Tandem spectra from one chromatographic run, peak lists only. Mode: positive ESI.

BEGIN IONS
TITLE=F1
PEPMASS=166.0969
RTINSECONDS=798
166.100 100
150.088 23
148.083 26
146.077 7
144.969 8
137.082 7
126.081 22
126.059 15
125.081 22
124.082 44
124.054 14
123.089 8
116.973 15
83.044 14
END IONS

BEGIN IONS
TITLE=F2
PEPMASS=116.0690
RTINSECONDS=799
116.070 100
92.949 5
74.937 8
END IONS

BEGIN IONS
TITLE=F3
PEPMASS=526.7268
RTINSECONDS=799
487.984 6
483.836 6
352.793 5
330.965 9
288.840 7
270.324 17
268.041 9
242.057 6
209.916 6
208.913 23
191.003 8
190.901 100
170.031 5
80.947 5
END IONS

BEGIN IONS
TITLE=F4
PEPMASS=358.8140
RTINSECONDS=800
329.082 25
319.201 32
291.882 46
272.129 28
267.899 28
231.925 53
208.908 52
192.905 32
191.901 25
191.026 38
190.901 100
184.885 24
163.074 34
149.041 38
END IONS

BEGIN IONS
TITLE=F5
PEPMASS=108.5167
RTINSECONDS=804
99.514 100
END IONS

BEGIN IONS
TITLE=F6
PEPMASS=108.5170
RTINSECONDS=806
97.009 100
END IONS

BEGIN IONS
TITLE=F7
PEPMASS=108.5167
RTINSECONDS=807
93.041 100
END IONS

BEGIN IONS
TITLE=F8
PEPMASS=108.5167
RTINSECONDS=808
88.004 100
80.941 49
END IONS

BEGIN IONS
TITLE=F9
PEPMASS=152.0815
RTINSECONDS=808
152.084 100
136.099 16
135.093 18
118.055 15
110.074 13
107.059 8
83.059 12
82.943 10
END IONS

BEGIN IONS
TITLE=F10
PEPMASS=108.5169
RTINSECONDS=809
108.518 100
100.012 59
END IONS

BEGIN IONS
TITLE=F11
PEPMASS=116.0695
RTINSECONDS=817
116.072 100
102.942 7
95.950 6
74.936 7
END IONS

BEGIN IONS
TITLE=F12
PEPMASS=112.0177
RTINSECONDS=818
112.016 15
109.019 44
108.010 8
106.013 100
99.002 6
98.008 73
97.009 92
96.876 6
95.973 6
94.063 5
89.002 33
88.004 45
87.061 11
83.997 7
END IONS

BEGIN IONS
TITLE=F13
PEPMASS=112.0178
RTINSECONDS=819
110.016 4
109.016 17
107.012 38
106.014 47
100.010 6
98.007 50
97.009 100
95.058 6
89.001 4
88.004 33
87.986 5
79.002 8
END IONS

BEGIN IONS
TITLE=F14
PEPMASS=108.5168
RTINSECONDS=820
108.485 55
108.081 98
108.053 100
107.964 81
END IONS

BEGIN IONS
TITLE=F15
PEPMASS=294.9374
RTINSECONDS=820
233.949 13
229.954 10
227.074 8
226.948 19
208.890 10
176.962 9
158.962 71
127.082 11
126.052 9
115.959 8
100.072 9
98.920 10
90.976 100
80.949 10
END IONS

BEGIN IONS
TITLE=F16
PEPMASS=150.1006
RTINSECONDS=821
150.097 100
135.090 13
134.067 22
124.088 8
123.089 9
116.970 24
83.058 16
80.946 13
END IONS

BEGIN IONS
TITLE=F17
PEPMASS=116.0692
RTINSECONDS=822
116.069 100
92.943 6
END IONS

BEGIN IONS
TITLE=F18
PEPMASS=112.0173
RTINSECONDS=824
112.017 9
110.014 11
109.017 7
108.885 4
107.012 5
106.014 100
98.006 10
97.009 96
94.896 3
93.948 5
89.001 4
88.003 24
END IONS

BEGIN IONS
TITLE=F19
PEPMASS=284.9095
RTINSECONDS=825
283.285 17
279.904 23
279.864 12
263.886 18
261.893 100
257.892 16
251.907 11
235.905 29
233.900 35
226.949 12
216.926 26
209.132 11
90.981 22
80.947 36
END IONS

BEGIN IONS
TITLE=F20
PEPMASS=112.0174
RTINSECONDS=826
110.014 16
109.018 25
108.009 6
107.146 5
107.013 5
106.013 35
101.015 8
100.015 13
98.007 19
97.008 100
91.007 6
89.001 15
88.004 55
78.999 7
END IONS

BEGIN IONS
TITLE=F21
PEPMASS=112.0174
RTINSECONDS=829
110.019 6
109.014 6
108.012 9
107.011 31
106.989 8
106.014 93
99.005 8
98.008 34
97.009 100
91.922 5
88.002 54
END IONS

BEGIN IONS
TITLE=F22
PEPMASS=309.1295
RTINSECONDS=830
309.128 100
262.870 8
262.064 6
220.936 7
202.139 9
188.014 7
173.096 6
171.030 6
170.010 8
169.030 10
140.070 10
90.973 8
82.944 6
80.948 7
END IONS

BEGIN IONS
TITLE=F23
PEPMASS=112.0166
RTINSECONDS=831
110.012 14
109.990 13
109.015 22
108.006 11
106.013 98
101.014 16
98.006 54
97.086 7
97.009 100
96.935 7
90.948 11
88.992 20
88.004 80
78.999 10
END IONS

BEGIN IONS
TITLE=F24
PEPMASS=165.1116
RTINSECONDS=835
165.109 100
149.087 15
145.956 6
138.073 8
137.101 6
125.078 9
124.088 82
124.062 13
123.863 5
123.066 10
119.974 12
109.003 8
END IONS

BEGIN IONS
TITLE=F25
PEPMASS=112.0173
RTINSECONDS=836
112.017 10
110.019 22
109.017 52
106.975 10
106.014 62
101.009 24
100.012 10
98.008 68
97.008 100
88.005 46
86.062 14
END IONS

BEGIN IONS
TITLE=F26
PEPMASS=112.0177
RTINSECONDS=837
110.020 33
109.017 22
108.014 16
106.015 76
100.008 10
98.005 82
97.009 100
89.001 14
88.004 42
87.961 13
END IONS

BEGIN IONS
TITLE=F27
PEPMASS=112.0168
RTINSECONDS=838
109.014 12
108.992 9
107.010 13
106.015 70
105.983 9
101.010 7
100.009 10
98.048 8
98.008 24
97.009 100
89.001 24
88.003 51
87.983 9
78.999 8
END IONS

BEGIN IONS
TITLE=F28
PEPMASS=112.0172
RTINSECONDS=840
107.013 12
106.013 51
98.007 16
97.136 3
97.062 4
97.009 100
93.006 7
89.002 6
88.004 31
87.934 7
84.047 7
END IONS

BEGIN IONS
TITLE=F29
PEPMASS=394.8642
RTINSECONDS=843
393.294 18
393.206 23
326.923 10
279.891 11
266.187 9
226.951 100
208.907 9
188.932 9
184.898 14
182.892 11
159.972 11
158.965 39
156.998 9
90.975 26
END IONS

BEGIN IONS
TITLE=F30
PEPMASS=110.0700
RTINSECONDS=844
110.070 100
106.013 7
100.011 18
97.008 31
78.997 9
END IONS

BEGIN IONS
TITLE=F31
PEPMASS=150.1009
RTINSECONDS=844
150.100 100
135.069 7
121.082 10
116.898 10
108.903 6
82.942 6
END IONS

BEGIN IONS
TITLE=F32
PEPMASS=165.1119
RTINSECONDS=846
165.109 100
156.071 9
151.107 4
149.885 4
149.084 5
149.068 6
148.085 6
126.110 4
124.084 5
123.098 5
107.043 6
83.060 3
81.042 5
78.001 6
END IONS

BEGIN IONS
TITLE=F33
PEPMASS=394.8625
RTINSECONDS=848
352.107 10
348.970 12
334.120 13
320.102 15
303.190 11
228.953 15
228.075 14
227.090 10
226.945 71
226.020 11
158.965 29
144.987 10
108.985 12
90.976 100
END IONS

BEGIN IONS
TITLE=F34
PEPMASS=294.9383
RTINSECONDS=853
293.152 12
256.912 16
235.122 11
227.006 10
226.949 100
225.009 11
200.122 12
184.106 13
158.966 76
151.145 12
133.974 12
133.105 14
106.036 11
90.976 57
END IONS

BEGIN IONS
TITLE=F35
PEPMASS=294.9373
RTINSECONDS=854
293.012 8
277.102 9
255.283 13
233.155 7
231.948 8
226.948 40
224.197 9
217.005 9
208.892 9
160.043 14
158.962 68
158.867 10
137.122 8
90.974 100
END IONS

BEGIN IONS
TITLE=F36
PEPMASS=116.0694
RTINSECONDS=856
116.070 100
113.961 5
END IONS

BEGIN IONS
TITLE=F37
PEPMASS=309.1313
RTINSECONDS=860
309.129 100
307.206 9
268.295 23
249.081 8
243.931 7
225.139 6
220.893 8
188.069 7
150.927 6
138.903 9
123.110 7
90.974 9
82.942 12
80.947 8
END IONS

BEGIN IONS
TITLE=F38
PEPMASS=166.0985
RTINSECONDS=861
166.102 100
149.066 17
148.085 15
140.121 16
125.084 29
125.063 10
124.087 74
124.068 10
117.961 12
107.061 15
98.072 11
84.068 13
84.046 18
83.061 14
END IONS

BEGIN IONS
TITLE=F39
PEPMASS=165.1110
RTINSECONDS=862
165.113 100
150.090 5
148.084 7
147.077 2
137.106 12
125.082 10
124.085 16
118.965 5
115.964 2
110.973 3
107.060 5
83.058 7
END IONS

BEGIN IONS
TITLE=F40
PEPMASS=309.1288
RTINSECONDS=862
309.130 100
307.309 8
197.097 5
184.894 11
176.035 7
165.142 8
158.961 5
148.043 7
142.038 8
116.965 7
106.944 9
90.973 9
82.945 6
80.947 11
END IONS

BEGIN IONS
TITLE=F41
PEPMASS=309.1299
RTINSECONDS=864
309.130 100
307.193 23
307.159 8
270.954 8
260.883 8
251.004 10
249.183 8
188.056 14
179.185 7
140.906 8
140.882 7
139.148 12
101.068 9
82.934 10
END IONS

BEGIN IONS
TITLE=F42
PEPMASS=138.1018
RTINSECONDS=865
138.100 100
116.972 7
115.950 4
98.071 5
96.077 9
84.042 5
END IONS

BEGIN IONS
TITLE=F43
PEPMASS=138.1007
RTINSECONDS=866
138.101 100
135.969 5
122.096 6
122.079 8
118.973 7
116.979 14
82.051 9
80.946 4
END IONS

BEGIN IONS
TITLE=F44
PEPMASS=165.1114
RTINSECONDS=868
165.112 100
149.083 17
148.080 15
147.093 9
137.062 7
125.110 7
125.080 14
124.089 36
123.090 10
121.086 7
120.971 9
107.059 9
83.058 12
82.066 10
END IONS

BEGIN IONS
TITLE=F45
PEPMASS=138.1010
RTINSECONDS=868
138.101 100
124.094 5
121.079 5
119.952 4
109.077 7
98.072 7
97.081 10
84.034 6
80.946 5
END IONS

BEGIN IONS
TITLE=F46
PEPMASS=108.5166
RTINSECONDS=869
106.013 100
102.959 44
96.107 78
81.045 50
END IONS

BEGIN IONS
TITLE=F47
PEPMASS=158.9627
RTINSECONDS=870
158.966 15
90.975 100
END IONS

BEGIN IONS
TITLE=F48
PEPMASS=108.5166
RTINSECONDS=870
107.007 97
106.014 91
89.004 100
END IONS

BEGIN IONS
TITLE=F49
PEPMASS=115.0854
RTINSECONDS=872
115.085 100
100.002 10
92.946 11
88.072 5
END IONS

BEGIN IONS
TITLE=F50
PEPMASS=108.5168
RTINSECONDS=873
106.607 100
END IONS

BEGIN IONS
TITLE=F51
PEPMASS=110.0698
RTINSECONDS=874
110.070 100
106.020 3
97.007 8
93.955 1
93.007 3
92.051 2
89.004 2
88.006 2
79.001 2
END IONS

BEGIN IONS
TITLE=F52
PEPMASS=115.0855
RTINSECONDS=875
115.085 100
109.003 7
92.942 5
74.934 5
END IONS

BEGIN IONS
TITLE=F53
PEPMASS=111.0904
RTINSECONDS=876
111.091 100
109.060 1
109.019 4
106.014 14
98.005 1
97.067 1
97.009 12
89.001 3
88.023 2
88.004 7
86.943 1
78.998 4
END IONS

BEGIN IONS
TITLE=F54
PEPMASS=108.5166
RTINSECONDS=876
108.517 83
99.503 85
98.011 100
END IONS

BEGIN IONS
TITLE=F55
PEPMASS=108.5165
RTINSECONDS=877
106.013 100
98.010 100
88.006 50
END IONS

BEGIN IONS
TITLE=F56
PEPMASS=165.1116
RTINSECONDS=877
165.112 100
155.969 8
148.088 18
141.957 9
136.973 6
135.087 3
124.090 8
123.089 13
121.075 5
119.975 8
102.968 7
84.961 11
END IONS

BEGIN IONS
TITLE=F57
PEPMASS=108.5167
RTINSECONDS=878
107.016 34
106.016 14
99.012 15
98.013 100
97.009 40
96.013 10
96.004 8
87.002 19
END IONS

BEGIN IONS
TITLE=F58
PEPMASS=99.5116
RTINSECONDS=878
98.007 7
97.008 100
96.012 3
93.001 3
89.001 7
88.003 46
87.004 6
84.947 4
78.999 4
77.913 4
74.939 4
END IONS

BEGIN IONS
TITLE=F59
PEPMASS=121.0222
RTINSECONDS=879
118.963 20
116.952 22
114.982 69
114.948 20
111.019 32
107.008 34
106.933 37
106.016 37
104.951 25
98.007 65
97.008 100
96.945 57
87.999 32
84.959 19
END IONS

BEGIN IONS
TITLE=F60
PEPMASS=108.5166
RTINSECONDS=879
106.015 10
105.012 4
98.012 100
97.938 4
97.010 11
96.008 31
95.010 4
89.010 4
88.002 3
87.004 41
86.006 10
82.997 4
77.001 9
END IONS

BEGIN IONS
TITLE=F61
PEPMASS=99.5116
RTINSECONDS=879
98.006 11
97.008 100
96.008 16
89.004 10
88.003 34
87.003 12
79.000 5
74.937 3
END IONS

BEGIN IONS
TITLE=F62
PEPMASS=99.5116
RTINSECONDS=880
98.006 32
97.008 100
96.008 22
88.003 52
87.002 26
79.017 3
78.998 5
74.936 5
END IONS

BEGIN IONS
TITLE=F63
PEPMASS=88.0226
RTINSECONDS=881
77.999 100
END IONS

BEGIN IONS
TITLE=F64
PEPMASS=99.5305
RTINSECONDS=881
98.006 16
97.008 88
96.008 100
92.942 4
89.000 7
88.022 11
88.004 24
87.004 51
79.019 4
78.998 4
77.998 14
76.933 5
74.939 6
END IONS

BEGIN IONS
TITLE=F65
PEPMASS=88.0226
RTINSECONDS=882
86.005 100
85.005 29
74.938 27
END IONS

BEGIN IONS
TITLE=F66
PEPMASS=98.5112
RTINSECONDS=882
97.009 11
96.009 68
95.030 6
90.943 6
87.004 100
END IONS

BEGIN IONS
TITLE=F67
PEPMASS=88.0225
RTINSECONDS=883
86.005 100
78.002 29
74.935 12
END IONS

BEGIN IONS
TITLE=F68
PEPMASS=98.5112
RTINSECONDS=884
97.008 9
96.009 72
87.110 3
87.003 100
86.008 4
END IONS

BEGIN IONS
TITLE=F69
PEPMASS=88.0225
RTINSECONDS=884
86.006 100
77.998 21
END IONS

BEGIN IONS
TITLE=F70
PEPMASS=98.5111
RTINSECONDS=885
97.007 10
96.009 100
95.009 9
90.946 4
88.023 4
87.003 88
86.005 4
85.992 3
77.999 12
END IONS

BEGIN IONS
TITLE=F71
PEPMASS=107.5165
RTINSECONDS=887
99.010 47
97.005 27
96.871 15
96.012 22
95.010 43
93.021 25
86.005 100
85.008 14
END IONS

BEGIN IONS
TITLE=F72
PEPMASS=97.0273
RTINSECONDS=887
97.028 6
94.942 6
87.004 100
86.007 4
END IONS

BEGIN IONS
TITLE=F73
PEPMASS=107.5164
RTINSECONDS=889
95.013 26
94.011 15
88.949 27
86.009 100
END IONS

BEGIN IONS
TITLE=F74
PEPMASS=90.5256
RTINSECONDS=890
88.022 47
87.004 100
79.018 20
78.000 9
77.925 5
END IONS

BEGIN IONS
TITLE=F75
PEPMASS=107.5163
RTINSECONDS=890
104.017 21
96.013 19
95.012 100
94.010 14
87.003 22
86.004 47
END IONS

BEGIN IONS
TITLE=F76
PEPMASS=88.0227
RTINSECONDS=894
88.021 20
86.498 24
86.006 100
83.199 29
END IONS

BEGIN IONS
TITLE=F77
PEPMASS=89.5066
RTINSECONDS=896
87.004 100
86.006 5
77.998 4
END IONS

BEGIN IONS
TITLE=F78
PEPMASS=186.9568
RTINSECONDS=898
181.949 100
163.938 29
159.968 20
153.950 21
147.952 15
146.965 19
145.928 24
135.945 24
128.952 18
119.950 19
118.944 21
117.978 33
114.970 24
113.962 13
END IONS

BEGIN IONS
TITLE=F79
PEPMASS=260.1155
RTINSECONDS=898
253.942 74
234.949 100
229.044 42
226.845 52
209.863 40
202.024 52
201.061 48
187.034 89
159.965 42
159.083 74
158.913 52
147.043 92
112.936 45
90.045 39
END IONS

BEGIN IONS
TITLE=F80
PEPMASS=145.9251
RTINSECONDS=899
144.001 12
135.985 13
135.943 18
133.057 14
130.006 14
128.944 19
125.988 12
124.015 13
123.963 26
122.020 100
121.992 13
121.971 18
118.942 18
84.957 31
END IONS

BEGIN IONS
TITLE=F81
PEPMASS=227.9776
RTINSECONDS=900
204.963 33
186.955 57
181.949 100
175.040 12
163.938 58
146.959 12
145.928 32
136.954 12
128.951 17
118.942 15
117.981 14
114.972 29
113.960 12
89.938 12
END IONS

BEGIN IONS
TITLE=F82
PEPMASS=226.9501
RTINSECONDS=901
209.146 16
204.964 73
202.977 16
186.955 100
184.966 40
181.948 60
174.984 36
163.939 97
156.976 34
145.932 16
118.939 24
116.975 24
113.963 17
90.947 17
END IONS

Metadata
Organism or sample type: Citrus sinensis
Acquired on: maXis 4G
Preparation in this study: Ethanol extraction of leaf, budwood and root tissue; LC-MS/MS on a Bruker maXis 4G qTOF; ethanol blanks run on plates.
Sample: material: Leaf; strain: Parson Brown scion; extract: ethanol; health: Survivor; setting: orchard grove; genotype: rootstock Sour Orange; disease rating: 2.5
Project: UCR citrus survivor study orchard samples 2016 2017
